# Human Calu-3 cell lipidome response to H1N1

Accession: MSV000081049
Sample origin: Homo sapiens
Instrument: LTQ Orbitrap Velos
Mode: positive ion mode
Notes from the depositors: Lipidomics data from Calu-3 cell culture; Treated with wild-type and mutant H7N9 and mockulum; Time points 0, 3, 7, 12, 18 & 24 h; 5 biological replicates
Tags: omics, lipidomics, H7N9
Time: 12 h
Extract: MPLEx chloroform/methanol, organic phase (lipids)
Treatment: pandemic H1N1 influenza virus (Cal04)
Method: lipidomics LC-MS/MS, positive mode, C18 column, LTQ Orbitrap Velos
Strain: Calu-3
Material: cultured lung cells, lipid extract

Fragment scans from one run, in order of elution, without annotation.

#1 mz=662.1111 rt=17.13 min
Large, >50%	170.1151 / 198.1095
Small, <15%	114.0535 / 505.0375 / 547.0481

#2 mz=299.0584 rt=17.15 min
Large, >50%	281.2129 / 283.0418
Medium, 15-50%	253.1874 / 263.3166
Small, <15%	155.1329 / 171.1277 / 199.1214 / 238.9702 / 258.0467 / 282.3081

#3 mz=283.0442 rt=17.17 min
Large, >50%	247.2304 / 265.3094
Medium, 15-50%	267.0399
Small, <15%	177.1535 / 205.1292 / 223.1826 / 225.1143 / 239.0779 / 248.2210 / 266.2787

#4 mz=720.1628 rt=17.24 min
Large, >50%	184.0665
Medium, 15-50%	535.5051 / 635.1527 / 676.2834 / 701.8541 / 702.7344 / 703.5016
Small, <15%	404.2523 / 662.6261 / 684.7489

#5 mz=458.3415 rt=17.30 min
Large, >50%	121.0632 / 133.0842 / 165.0887 / 315.1761
Medium, 15-50%	177.1096 / 209.1143 / 247.2023 / 291.2281
Small, <15%	147.0785 / 227.1246

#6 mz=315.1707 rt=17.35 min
Large, >50%	117.0258
Medium, 15-50%	193.0828 / 297.1468
Small, <15%	117.8367 / 121.0245 / 195.0720 / 219.0758 / 237.0709

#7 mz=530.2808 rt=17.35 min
Large, >50%	103.0376 / 389.2629
Medium, 15-50%	119.0840 / 157.0473 / 203.1763
Small, <15%	91.0531 / 105.0685 / 133.0993 / 269.2226 / 330.2747

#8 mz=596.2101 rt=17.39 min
Large, >50%	195.0389
Medium, 15-50%	132.0426 / 259.0096 / 346.1156 / 540.1468
Small, <15%	165.0287 / 184.0708 / 213.0490 / 290.0536 / 596.2077

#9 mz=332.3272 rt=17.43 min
Large, >50%	119.0841 / 332.3268
Medium, 15-50%	212.2343
Small, <15%	91.0532 / 136.1103 / 214.2499 / 240.2654 / 290.2440

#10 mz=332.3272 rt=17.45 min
Large, >50%	119.0847 / 212.1429
Medium, 15-50%	214.2648 / 290.2169
Small, <15%	91.1283 / 240.2360 / 272.0568 / 273.2169 / 314.2539 / 315.2249

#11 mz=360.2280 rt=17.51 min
Large, >50%	320.8497
Medium, 15-50%	119.0838 / 269.9624 / 330.8452
Small, <15%	164.1398 / 234.1649 / 240.2651 / 271.9606 / 282.1155 / 319.8546

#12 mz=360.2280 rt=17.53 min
Large, >50%	315.1827 / 342.1932 / 343.2315 / 360.2324
Medium, 15-50%	207.1063 / 240.2917 / 275.1263 / 300.9069 / 325.0645 / 351.2731

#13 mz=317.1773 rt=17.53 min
Large, >50%	117.0683 / 118.0716
Medium, 15-50%	91.0531 / 119.0750
Small, <15%	92.0564 / 93.0593 / 106.0847 / 255.2270 / 256.2314 / 276.9625

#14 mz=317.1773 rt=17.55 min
Large, >50%	117.0727 / 118.0299
Medium, 15-50%	119.0379 / 194.0995 / 195.1060 / 299.2025
Small, <15%	122.1145 / 193.1427 / 196.1205 / 197.1702

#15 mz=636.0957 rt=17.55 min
Large, >50%	112.0742 / 172.0942 / 573.0627
Medium, 15-50%	184.0702 / 576.0733
Small, <15%	109.0633 / 133.0844 / 378.2126 / 517.0317 / 587.3362

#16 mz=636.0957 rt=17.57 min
Large, >50%	601.0432 / 618.9811
Small, <15%	572.8710 / 575.4106 / 576.1632 / 591.6584 / 617.8773 / 619.7364 / 620.7853 / 626.9475

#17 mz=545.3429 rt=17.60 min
Large, >50%	485.2938 / 527.3287
Medium, 15-50%	184.0725 / 457.3295 / 487.4635 / 509.5182 / 526.5172 / 528.2948 / 536.6160
Small, <15%	501.0583

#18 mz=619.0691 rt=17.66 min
Large, >50%	488.1583
Medium, 15-50%	487.1541
Small, <15%	95.0843 / 121.0633 / 184.0712 / 197.8950 / 223.2784 / 247.2030 / 280.9951 / 574.0632

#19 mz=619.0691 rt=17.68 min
Large, >50%	601.1471
Medium, 15-50%	488.2714 / 573.4960 / 602.1985
Small, <15%	154.1077 / 291.2994 / 487.3177 / 556.0746 / 559.2072 / 574.5542

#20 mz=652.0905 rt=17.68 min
Large, >50%	143.0682
Medium, 15-50%	115.0740 / 171.0628 / 184.0708
Small, <15%	125.0585 / 133.0837 / 184.8408 / 285.8636 / 375.3927 / 547.0445

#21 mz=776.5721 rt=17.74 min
Large, >50%	591.5978
Small, <15%	184.2268 / 506.5197 / 592.5763 / 665.3566 / 691.3564 / 748.2114 / 758.5416 / 759.8956 / 767.4998

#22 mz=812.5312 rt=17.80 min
Large, >50%	207.9020 / 605.6476 / 627.6471 / 714.6230 / 725.4937
Small, <15%	341.2439 / 454.1483 / 606.7717 / 645.6230 / 795.6440

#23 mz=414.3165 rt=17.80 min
Large, >50%	344.9717
Medium, 15-50%	121.0631 / 326.9608
Small, <15%	101.0585 / 103.0739 / 111.0425 / 133.0841 / 165.0886 / 271.1508 / 325.2675

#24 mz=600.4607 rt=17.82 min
Large, >50%	133.0841
Medium, 15-50%	177.1096 / 415.2484
Small, <15%	117.0894 / 131.0686 / 184.0707 / 221.1345 / 257.2442 / 371.2236 / 544.1843

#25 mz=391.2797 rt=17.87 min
Large, >50%	148.9659 / 279.0756
Medium, 15-50%	113.0710 / 166.9946 / 261.0819
Small, <15%	277.7665 / 333.1013 / 373.2473 / 374.2241 / 391.2756

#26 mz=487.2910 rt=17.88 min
Large, >50%	375.1671
Medium, 15-50%	319.1049 / 431.2282

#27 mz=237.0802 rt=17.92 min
Large, >50%	116.9665 / 195.0332
Small, <15%	105.0321 / 117.0683 / 133.0630 / 134.9767 / 152.9870 / 227.9220 / 237.0805

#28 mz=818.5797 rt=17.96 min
Large, >50%	633.6022
Medium, 15-50%	731.5941
Small, <15%	506.2784 / 535.5035 / 572.4529 / 720.4823 / 745.1343 / 748.2976 / 800.5841 / 801.4908

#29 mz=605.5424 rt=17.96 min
Large, >50%	605.5416
Small, <15%	95.0844 / 97.1000 / 109.0998 / 111.1154 / 121.0996 / 123.1152 / 135.1150 / 265.2489 / 267.2648

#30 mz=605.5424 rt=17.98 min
Large, >50%	547.3824 / 588.5170
Medium, 15-50%	546.4471
Small, <15%	265.2211 / 442.4266 / 520.3270 / 569.1429 / 570.5117 / 587.2852 / 596.9061
